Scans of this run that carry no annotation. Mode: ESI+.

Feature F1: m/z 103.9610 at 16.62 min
strong (>30%): 65.0413 66.0475 77.0470 92.0503 93.0628
medium (5-30%): 66.0636 67.0447 78.0349 89.0417 93.0513

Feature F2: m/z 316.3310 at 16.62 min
strong (>30%): 88.0797 106.0903 316.3324
medium (5-30%): 70.0690 71.0849 85.1024 89.0819 102.0950 120.0646 237.1107 238.1085 278.1540 298.3214 299.3203
weak (<5%): 56.0517 71.0731 86.0651 107.0285 186.1354 207.9986 212.1122 213.1185 213.1399 238.1352 254.2868 262.0796 300.1917 300.3290

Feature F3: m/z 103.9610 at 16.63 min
strong (>30%): 77.0422 92.0506 93.0610
medium (5-30%): 65.0419 67.0564 80.0545 91.0619

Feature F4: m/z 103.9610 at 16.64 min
strong (>30%): 65.0404 67.0584 92.0540 93.0622
medium (5-30%): 66.0506 77.0468 78.0383 79.0567 80.0530

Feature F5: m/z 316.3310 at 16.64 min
strong (>30%): 70.0694 88.0800 106.0918 316.3322
medium (5-30%): 89.0819 102.0949 107.0976 124.0811 134.0351 298.3161 299.3250 302.2376
weak (<5%): 68.0513 71.0936 85.1083 89.9277 118.9075 125.0940 184.0997 213.1248 224.2418 261.1259 272.0896 272.2954 273.3197 277.1324 278.1643 300.1275

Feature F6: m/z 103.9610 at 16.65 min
strong (>30%): 65.0430 77.0411 92.0524 93.0619
medium (5-30%): 66.0505 67.0571 79.0575

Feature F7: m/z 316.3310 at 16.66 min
strong (>30%): 88.0806 106.0913 316.3317
medium (5-30%): 70.0683 85.1053 102.0958 298.3164
weak (<5%): 68.0519 71.0920 89.0829 90.0979 99.0610 102.0560 107.0938 130.0722 135.1086 161.1162 181.0888 198.1053 206.1163 225.1346 236.1342 237.1154 249.1218 255.2957 264.1255 299.3235 299.3383

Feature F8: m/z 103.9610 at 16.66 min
strong (>30%): 65.0427 77.0400 92.0549 93.0618
medium (5-30%): 67.0440 67.0573 78.0376 78.0499 79.0569 80.0504 89.0457

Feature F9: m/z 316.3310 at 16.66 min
strong (>30%): 88.0797 106.0900 298.3213 316.3299
medium (5-30%): 70.0704 102.0969 107.0932 213.1229 254.2955
weak (<5%): 57.0725 71.0702 71.0861 71.0922 86.0636 95.0886 104.0530 108.0808 159.0824 194.1197 214.1277 235.1208 236.1180 238.1095 263.1237 272.2929 272.3194 299.3253 302.1595

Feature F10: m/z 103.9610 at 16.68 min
strong (>30%): 92.0536 93.0633
medium (5-30%): 65.0405 67.0488 77.0433 80.0551 89.0395
weak (<5%): 78.0449 81.9939 90.0391 91.0676

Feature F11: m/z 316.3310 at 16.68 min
strong (>30%): 88.0800 106.0918 298.3228 316.3318
medium (5-30%): 70.0700 102.0965 272.3003
weak (<5%): 85.1087 90.0832 91.0612 95.0912 103.1003 107.0938 108.1016 154.0680 157.0639 169.9869 212.1088 213.1176 219.0861 235.1070 238.1070 246.2805 247.2207 255.2985 262.1082 287.1206 299.3246

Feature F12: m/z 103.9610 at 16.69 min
strong (>30%): 65.0434 79.0590 92.0561 93.0608
medium (5-30%): 67.0603 77.0412 78.0357 78.0420 79.0456 80.0531 91.0466 93.0753

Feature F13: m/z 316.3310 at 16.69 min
strong (>30%): 88.0800 106.0912 298.3200 316.3305
medium (5-30%): 70.0685 71.0750 89.0827 102.0969
weak (<5%): 65.9494 71.0863 72.0857 85.1088 91.0578 97.1066 107.0902 113.0605 115.9678 138.0520 197.0938 205.1051 212.1131 213.1254 236.1159 238.1019 240.7622 278.1402 292.9703 299.3216

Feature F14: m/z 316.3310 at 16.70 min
strong (>30%): 88.0799 102.0962 106.0913 316.3310
medium (5-30%): 70.0687 71.0729 85.1060 107.0644 254.2968 298.3218 299.3235
weak (<5%): 71.0926 83.0903 107.0097 107.0928 117.0692 130.0742 131.0898 133.0931 203.1671 213.1223 236.1131 237.1257 238.1192 261.1188 270.2563 271.2901 272.3072

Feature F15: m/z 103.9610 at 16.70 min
strong (>30%): 65.0417 77.0426 92.0514 93.0625
medium (5-30%): 66.0473 67.0492 67.0614 78.0378 79.0497

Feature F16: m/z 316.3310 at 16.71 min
strong (>30%): 88.0809 106.0909 316.3306
medium (5-30%): 70.0706 71.0916 85.1069 89.0775 102.0975 272.3029 298.3221
weak (<5%): 57.0777 86.0654 97.1067 109.0713 135.0756 137.1116 150.0912 160.1205 191.1759 212.1111 213.1215 255.3107 258.1851 263.1341 270.2831 275.0830 297.1969 298.3602

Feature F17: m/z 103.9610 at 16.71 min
strong (>30%): 65.0429 92.0544 93.0618
medium (5-30%): 51.0279 59.0525 66.0495 67.0490 77.0428 78.0363 79.0599 80.0502 92.0929

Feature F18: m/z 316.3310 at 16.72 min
strong (>30%): 70.0689 88.0807 106.0907 298.3237 316.3311
medium (5-30%): 85.1061 89.0849 102.0960
weak (<5%): 55.0491 69.0614 71.0688 71.0893 86.1108 98.1180 103.1010 107.0948 115.0383 179.9839 183.9928 213.1217 234.1426 236.1049 238.1113 256.2421 272.3011 273.3085 278.1490 299.3195

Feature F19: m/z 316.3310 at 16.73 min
strong (>30%): 70.0690 88.0798 106.0912 316.3310
medium (5-30%): 71.0916 89.0828 102.0964 213.1219 237.1242 272.3010 298.3210 299.3264
weak (<5%): 57.0738 69.0782 70.0598 71.0798 72.0904 86.0680 88.1226 106.0654 132.0789 159.0775 212.1025 213.2612 218.2036 238.1178 263.1575 300.1285

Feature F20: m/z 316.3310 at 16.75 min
strong (>30%): 88.0806 106.0922 298.3199 316.3297
medium (5-30%): 70.0695 71.0894 85.1064 89.0832 102.0951 299.3189
weak (<5%): 71.0749 79.0602 86.0660 90.9837 98.0721 103.1065 118.0893 120.9144 130.9669 170.1020 213.1156 213.1326 213.1628 236.1107 249.1277 254.3013 274.3011 303.1522

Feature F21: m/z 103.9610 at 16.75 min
strong (>30%): 65.0422 77.0432 92.0542 93.0615
medium (5-30%): 66.0529 80.0540 81.0730

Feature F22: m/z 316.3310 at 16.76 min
strong (>30%): 70.0680 88.0801 106.0916 316.3306
medium (5-30%): 85.1047 102.0959 105.1268 107.0985 211.1096 270.2914 272.2993 298.3223
weak (<5%): 71.0886 74.0611 86.0653 89.0895 105.0995 134.0683 168.0419 212.1192 213.1260 237.1313 238.1123 253.9403 254.2981 262.1114 285.1994 299.3098

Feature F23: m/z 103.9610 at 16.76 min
strong (>30%): 65.0442 77.0424 92.0560 93.0664
medium (5-30%): 59.0511 66.0477 78.0383 79.0580 80.0517 81.0573

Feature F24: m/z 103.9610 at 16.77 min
strong (>30%): 77.0406 92.0547 93.0644
medium (5-30%): 65.0406 65.0500 67.0618 79.0589 80.0502 81.0751 89.0433 91.0455

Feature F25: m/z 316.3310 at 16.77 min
strong (>30%): 70.0692 88.0799 106.0904 316.3329
medium (5-30%): 71.0722 85.1064 102.0969 107.0892 181.9628 213.1174 238.1044 272.3091 298.3152
weak (<5%): 71.0897 75.0318 102.0881 105.0776 109.0799 138.8668 176.1368 212.1048 234.1678 236.1194 237.1206 251.1245 261.1195 299.3224 305.1288

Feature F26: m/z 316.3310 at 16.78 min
strong (>30%): 88.0796 106.0903 316.3303
medium (5-30%): 70.0685 71.0890 85.1067 89.0873 102.0982 213.1185 278.1494 298.3178
weak (<5%): 84.0844 101.0870 104.0978 107.0783 108.0972 128.0574 136.0784 179.0610 237.1325 238.1294 244.2774 254.2949 256.2705 260.1040 274.3198 286.1094 299.3315

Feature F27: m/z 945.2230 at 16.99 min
strong (>30%): 264.2757 945.2305
medium (5-30%): 203.0996 219.0722 237.2721 251.2717 282.2946 287.0740 315.2229 326.2975 386.8377 407.1985 421.8281 490.2563 490.4117 499.1973 512.2342 544.3779 584.3336 586.6106 655.2348 741.5631 755.7089 762.6606 874.5957 917.9308 934.6129 943.6807

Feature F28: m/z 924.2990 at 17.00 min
strong (>30%): 267.0083 281.0606 341.0289 355.0815
medium (5-30%): 73.0505 147.0714 149.0515 207.0394 223.0721 268.0091 268.9911 282.0613 285.0204 324.9976 342.0294 343.0247 356.0822 357.0788 429.1014
weak (<5%): 209.0243 221.0925 225.0514 283.0575 299.0726 326.9784 359.0395 371.1138 430.1044
